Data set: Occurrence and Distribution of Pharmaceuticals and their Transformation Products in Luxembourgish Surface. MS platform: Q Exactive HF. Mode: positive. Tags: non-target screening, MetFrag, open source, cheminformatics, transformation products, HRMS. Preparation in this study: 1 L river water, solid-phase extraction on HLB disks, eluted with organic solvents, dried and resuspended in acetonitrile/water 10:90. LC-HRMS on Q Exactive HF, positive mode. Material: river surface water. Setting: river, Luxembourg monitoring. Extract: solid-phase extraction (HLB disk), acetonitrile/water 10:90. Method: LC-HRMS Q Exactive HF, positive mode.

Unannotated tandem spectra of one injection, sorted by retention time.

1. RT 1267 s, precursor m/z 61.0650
strong (>30%): 61.0650
medium (5-30%): 61.0109 61.0844
weak (<5%): 61.0399

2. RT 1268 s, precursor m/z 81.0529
strong (>30%): 63.0066 65.9937 81.0529
medium (5-30%): 64.0145
weak (<5%): 64.9859

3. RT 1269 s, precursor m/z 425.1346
strong (>30%): 357.1474 365.1940
medium (5-30%): 281.1364
weak (<5%): 207.0633 309.1310 322.3105

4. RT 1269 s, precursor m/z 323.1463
strong (>30%): 323.1474
weak (<5%): 61.9255 62.9819 69.0701 89.9330 95.0853 151.0885 229.0825 248.0717 291.1584

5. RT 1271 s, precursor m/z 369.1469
strong (>30%): 369.1477
medium (5-30%): 327.0796
weak (<5%): 62.9821 87.9794 98.9309 301.2128

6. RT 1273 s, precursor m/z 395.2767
strong (>30%): 327.1001 395.2775
medium (5-30%): 62.9819 112.9418 122.9166 169.0945 313.3295 327.2273 347.0180

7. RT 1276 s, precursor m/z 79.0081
strong (>30%): 61.0108 63.9979
medium (5-30%): 62.0187
weak (<5%): 62.9901

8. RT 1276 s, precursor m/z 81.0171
strong (>30%): 65.9937 81.0172
medium (5-30%): 63.0067
weak (<5%): 64.0145 64.9859

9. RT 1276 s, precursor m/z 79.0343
strong (>30%): 61.0108 63.9979
medium (5-30%): 62.0186
weak (<5%): 62.9901

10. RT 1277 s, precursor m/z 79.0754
strong (>30%): 61.0108 63.9979
medium (5-30%): 62.0186
weak (<5%): 62.9901

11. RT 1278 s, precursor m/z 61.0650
strong (>30%): 61.0650
medium (5-30%): 61.0109 61.0399 61.0844

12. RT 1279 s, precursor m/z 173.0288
strong (>30%): 159.0134
medium (5-30%): 116.9664 130.9820 144.9977 156.9978 173.0291

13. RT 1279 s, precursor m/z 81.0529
strong (>30%): 63.0067 65.9937 81.0529
medium (5-30%): 64.0145
weak (<5%): 64.9858

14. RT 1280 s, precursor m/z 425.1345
strong (>30%): 357.1472 365.1937
medium (5-30%): 281.1361

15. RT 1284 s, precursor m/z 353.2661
strong (>30%): 353.2665
medium (5-30%): 81.0701 90.9768 208.1538 308.2950

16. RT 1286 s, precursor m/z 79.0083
strong (>30%): 61.0109 63.9979
medium (5-30%): 62.0187
weak (<5%): 62.9901

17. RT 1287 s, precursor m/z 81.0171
strong (>30%): 65.9937 81.0172
medium (5-30%): 63.0067 64.0145
weak (<5%): 64.9859

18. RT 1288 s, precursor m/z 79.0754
strong (>30%): 61.0108 63.9979
medium (5-30%): 62.0187
weak (<5%): 62.9901

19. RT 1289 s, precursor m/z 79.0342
strong (>30%): 61.0108 63.9979
medium (5-30%): 62.0186
weak (<5%): 62.9901

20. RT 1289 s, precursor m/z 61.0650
strong (>30%): 61.0650
medium (5-30%): 61.0109 61.0399 61.0844

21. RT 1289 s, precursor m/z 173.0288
strong (>30%): 159.0134
medium (5-30%): 130.9820 144.9977 156.9977 173.0290
weak (<5%): 116.9665

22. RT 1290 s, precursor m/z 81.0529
strong (>30%): 63.0067 65.9937 81.0529
medium (5-30%): 64.0145
weak (<5%): 64.9859

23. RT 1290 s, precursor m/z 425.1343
strong (>30%): 357.1472
medium (5-30%): 281.1360 365.1937

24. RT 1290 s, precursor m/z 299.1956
strong (>30%): 299.1977
weak (<5%): 62.9819 66.9729 71.0858 92.0771 95.0858 126.8796 216.9854 294.9264

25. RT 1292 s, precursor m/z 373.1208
strong (>30%): 91.0576 208.2516 331.2324
medium (5-30%): 95.9331 104.0426 334.8892 350.7772

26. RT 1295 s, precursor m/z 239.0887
strong (>30%): 239.0892
medium (5-30%): 57.0701 71.0857 81.0701 83.0857 85.1014 95.0857 225.0431 225.0549
weak (<5%): 222.0571

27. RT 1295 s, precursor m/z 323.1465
strong (>30%): 323.1458
weak (<5%): 53.9636 62.9820

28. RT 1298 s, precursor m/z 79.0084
strong (>30%): 61.0108 63.9979
medium (5-30%): 62.0187
weak (<5%): 62.9901

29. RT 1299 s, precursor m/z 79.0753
strong (>30%): 61.0108 63.9979
medium (5-30%): 62.0187
weak (<5%): 62.9901

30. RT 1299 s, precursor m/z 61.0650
strong (>30%): 61.0650
medium (5-30%): 61.0109 61.0399 61.0843

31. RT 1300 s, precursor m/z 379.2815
strong (>30%): 379.2826
medium (5-30%): 106.9510
weak (<5%): 62.9820 81.0544 84.0563 86.0192 98.8742 100.9170 194.8749 320.2656

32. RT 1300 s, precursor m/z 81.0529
strong (>30%): 63.0066 65.9937 81.0529
medium (5-30%): 64.0145
weak (<5%): 64.9859

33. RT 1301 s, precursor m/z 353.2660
strong (>30%): 353.2667
medium (5-30%): 207.9350 207.9449 308.2944
weak (<5%): 60.9541 60.9994 90.9768 148.8628 227.0466 339.9382

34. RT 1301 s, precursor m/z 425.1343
strong (>30%): 357.1473
medium (5-30%): 365.1936
weak (<5%): 281.1360

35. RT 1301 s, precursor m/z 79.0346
strong (>30%): 61.0108 63.9979
medium (5-30%): 62.0187
weak (<5%): 62.9901

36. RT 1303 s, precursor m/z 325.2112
strong (>30%): 142.9388 325.2122
medium (5-30%): 62.9819 86.0965 233.1653 244.1208
weak (<5%): 212.1077 271.1575

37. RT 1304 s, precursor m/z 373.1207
strong (>30%): 70.8910 72.0542 109.8867 123.0928 165.9595 214.1986 271.1685 307.9868 358.9454

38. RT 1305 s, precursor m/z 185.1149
strong (>30%): 185.1153
medium (5-30%): 129.0184 143.0859 157.1015
weak (<5%): 82.8887 139.0427

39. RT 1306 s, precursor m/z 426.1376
strong (>30%): 358.1507
medium (5-30%): 357.1476 366.1971
weak (<5%): 282.1398

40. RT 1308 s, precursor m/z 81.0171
strong (>30%): 65.9937 81.0172
medium (5-30%): 63.0067
weak (<5%): 64.0145 64.9859

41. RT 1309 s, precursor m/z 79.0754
strong (>30%): 61.0109 63.9979
medium (5-30%): 62.0187
weak (<5%): 62.9901

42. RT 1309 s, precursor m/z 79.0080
strong (>30%): 61.0109 63.9979
medium (5-30%): 62.0187
weak (<5%): 62.9901

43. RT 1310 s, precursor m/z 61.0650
strong (>30%): 61.0650
medium (5-30%): 61.0109 61.0399 61.0844

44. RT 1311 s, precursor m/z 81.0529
strong (>30%): 63.0067 65.9937 81.0529
medium (5-30%): 64.0145
weak (<5%): 64.9859

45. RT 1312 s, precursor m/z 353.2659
strong (>30%): 353.2665
medium (5-30%): 182.0518 187.8228 213.0856 231.0452 266.2261

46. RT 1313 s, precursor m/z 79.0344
strong (>30%): 61.0108 63.9979
medium (5-30%): 62.0187
weak (<5%): 62.9901

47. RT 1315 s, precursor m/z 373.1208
strong (>30%): 55.9562 75.9802 103.9312 134.1570 285.9018

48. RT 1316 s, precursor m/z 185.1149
strong (>30%): 185.1151
medium (5-30%): 129.0181 143.0856 157.1015
weak (<5%): 56.0837 57.9375 75.9336 85.0244 99.9469 168.1865

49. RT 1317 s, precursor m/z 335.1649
strong (>30%): 335.1664
medium (5-30%): 71.0984 89.0598 95.0856 124.1549 195.1892 277.0221

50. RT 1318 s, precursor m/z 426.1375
strong (>30%): 358.1505
medium (5-30%): 357.1475 366.1971
weak (<5%): 207.9349 282.1398

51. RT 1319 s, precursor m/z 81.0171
strong (>30%): 65.9937 81.0172
medium (5-30%): 63.0067
weak (<5%): 64.0145 64.9859

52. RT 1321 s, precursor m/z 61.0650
strong (>30%): 61.0650
medium (5-30%): 61.0109 61.0844
weak (<5%): 61.0399

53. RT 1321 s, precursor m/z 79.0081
strong (>30%): 61.0108 63.9979
medium (5-30%): 62.0187
weak (<5%): 62.9901

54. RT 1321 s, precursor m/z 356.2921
strong (>30%): 142.9386 211.2134
medium (5-30%): 95.0446 152.8893 259.8275

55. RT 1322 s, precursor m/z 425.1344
strong (>30%): 357.1473
medium (5-30%): 365.1938
weak (<5%): 281.1361

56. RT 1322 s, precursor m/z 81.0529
strong (>30%): 63.0067 65.9937 81.0529
medium (5-30%): 64.0145
weak (<5%): 64.9859

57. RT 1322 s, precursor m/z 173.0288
strong (>30%): 159.0134
medium (5-30%): 130.9820 144.9977 156.9978 173.0291
weak (<5%): 116.9666

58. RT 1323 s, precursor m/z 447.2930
strong (>30%): 447.2930
weak (<5%): 67.9835 106.9506 138.1161 158.9638 174.9384 208.8536 238.0504 311.1247 357.3748

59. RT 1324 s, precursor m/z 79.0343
strong (>30%): 61.0109 63.9979
medium (5-30%): 62.0187
weak (<5%): 62.9901

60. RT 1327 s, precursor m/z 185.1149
strong (>30%): 185.1152
medium (5-30%): 139.0425 143.0857 157.1012
weak (<5%): 87.9534 104.0659 124.9918 129.0184 132.9218 137.0272

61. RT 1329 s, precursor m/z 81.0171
strong (>30%): 65.9937 81.0172
medium (5-30%): 63.0067
weak (<5%): 64.0145 64.9859

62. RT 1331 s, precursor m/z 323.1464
strong (>30%): 323.1456
weak (<5%): 62.9818 68.0052 103.9532 107.0988 205.0078 220.8826 231.1976 257.9201

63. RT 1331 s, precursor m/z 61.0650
strong (>30%): 61.0650
medium (5-30%): 61.0109 61.0844
weak (<5%): 61.0399

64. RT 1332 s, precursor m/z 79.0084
strong (>30%): 61.0108 63.9979
medium (5-30%): 62.0187
weak (<5%): 62.9901

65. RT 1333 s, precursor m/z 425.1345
strong (>30%): 357.1474
medium (5-30%): 365.1939
weak (<5%): 281.1363

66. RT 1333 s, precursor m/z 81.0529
strong (>30%): 63.0067 65.9937 81.0529
medium (5-30%): 64.0145
weak (<5%): 64.9859

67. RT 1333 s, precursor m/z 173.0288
strong (>30%): 159.0134
medium (5-30%): 116.9663 130.9820 144.9977 156.9979 173.0291

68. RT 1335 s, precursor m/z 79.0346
strong (>30%): 61.0108 63.9979
medium (5-30%): 62.0187
weak (<5%): 62.9901

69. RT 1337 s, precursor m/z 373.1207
strong (>30%): 71.0306 91.0575 99.9239 166.9776 170.0737 182.8117 261.0205 359.0290

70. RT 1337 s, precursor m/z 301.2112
strong (>30%): 301.2131
weak (<5%): 66.0729 83.0860 95.9786 171.0050 189.0164 224.1676 231.2355 270.9370

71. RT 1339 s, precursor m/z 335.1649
strong (>30%): 335.1648
medium (5-30%): 57.0702 85.0784 89.0593 95.0856 164.8118 205.1055 253.8540 303.1404 322.6905

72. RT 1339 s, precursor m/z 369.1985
strong (>30%): 301.2115
medium (5-30%): 90.9768
weak (<5%): 95.0858 161.1330 324.3262 327.0782

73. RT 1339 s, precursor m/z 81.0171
strong (>30%): 65.9937 81.0172
medium (5-30%): 63.0066
weak (<5%): 64.0145 64.9859

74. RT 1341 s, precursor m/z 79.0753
strong (>30%): 61.0108 63.9978
medium (5-30%): 62.0186
weak (<5%): 62.9901

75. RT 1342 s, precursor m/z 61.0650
strong (>30%): 61.0650
medium (5-30%): 61.0109 61.0844
weak (<5%): 61.0399

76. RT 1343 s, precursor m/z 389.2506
strong (>30%): 357.1471 389.2511

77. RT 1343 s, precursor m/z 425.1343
strong (>30%): 357.1472
medium (5-30%): 281.1360 365.1937

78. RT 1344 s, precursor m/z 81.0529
strong (>30%): 63.0067 65.9937 81.0529
medium (5-30%): 64.0145
weak (<5%): 64.9859

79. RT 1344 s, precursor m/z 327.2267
strong (>30%): 327.2273
weak (<5%): 56.0295 57.0702 67.0543 84.1085 89.0598 109.1013 133.0860 170.0311 181.1604

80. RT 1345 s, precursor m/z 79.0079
strong (>30%): 61.0108 63.9979
medium (5-30%): 62.0187
weak (<5%): 62.9901

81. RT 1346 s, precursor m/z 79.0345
strong (>30%): 61.0108 63.9978
medium (5-30%): 62.0186
weak (<5%): 62.9901

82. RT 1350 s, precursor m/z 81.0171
strong (>30%): 65.9937 81.0171
medium (5-30%): 63.0066
weak (<5%): 64.0144 64.9859

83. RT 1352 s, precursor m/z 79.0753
strong (>30%): 61.0108 63.9978
medium (5-30%): 62.0186
weak (<5%): 62.9901

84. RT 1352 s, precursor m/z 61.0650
strong (>30%): 61.0650
medium (5-30%): 61.0109 61.0844
weak (<5%): 61.0399

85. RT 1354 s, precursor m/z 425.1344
strong (>30%): 357.1473
medium (5-30%): 281.1361 365.1938

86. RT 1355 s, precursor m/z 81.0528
strong (>30%): 63.0067 65.9937 81.0529
medium (5-30%): 64.0145
weak (<5%): 64.9859

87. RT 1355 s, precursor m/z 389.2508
strong (>30%): 357.1472 389.2511

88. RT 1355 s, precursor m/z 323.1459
strong (>30%): 323.1468
medium (5-30%): 208.0635
weak (<5%): 53.9605 62.9820 103.8749 115.0525 125.1256 130.0972 193.8729 279.2663

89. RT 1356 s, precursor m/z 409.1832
strong (>30%): 409.1831
medium (5-30%): 90.9767 341.1157
weak (<5%): 62.9821 110.0476 111.1514 135.1166 135.9396 251.1770 320.1879

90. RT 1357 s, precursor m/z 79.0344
strong (>30%): 61.0108 63.9979
medium (5-30%): 62.0186
weak (<5%): 62.9901

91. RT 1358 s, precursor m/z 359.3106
strong (>30%): 327.1006 359.3115
medium (5-30%): 51.0710 54.0853 70.1025 147.0589 158.0085 262.2523

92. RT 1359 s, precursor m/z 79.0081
strong (>30%): 61.0108 63.9979
medium (5-30%): 62.0186
weak (<5%): 62.9901

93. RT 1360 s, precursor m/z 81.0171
strong (>30%): 65.9937 81.0172
medium (5-30%): 63.0067
weak (<5%): 64.0145 64.9859

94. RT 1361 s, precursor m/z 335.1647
strong (>30%): 335.1655
medium (5-30%): 99.0106 117.0429 208.0329 208.8179 211.1105 233.1791
weak (<5%): 312.8435

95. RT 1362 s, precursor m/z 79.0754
strong (>30%): 61.0109 63.9979
medium (5-30%): 62.0187
weak (<5%): 62.9901

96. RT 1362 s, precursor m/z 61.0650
strong (>30%): 61.0650
medium (5-30%): 61.0109 61.0844
weak (<5%): 61.0399

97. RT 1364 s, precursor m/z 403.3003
strong (>30%): 240.1522 331.2094 403.3004
medium (5-30%): 331.1738 371.1628
weak (<5%): 53.9613 89.9651 131.0245 241.9626 292.1405

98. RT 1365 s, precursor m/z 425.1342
strong (>30%): 357.1472
medium (5-30%): 281.1360 365.1938

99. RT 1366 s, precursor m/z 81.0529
strong (>30%): 63.0066 65.9937 81.0529
medium (5-30%): 64.0145
weak (<5%): 64.9859

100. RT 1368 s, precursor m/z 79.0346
strong (>30%): 61.0108 63.9979
medium (5-30%): 62.0186
weak (<5%): 62.9901
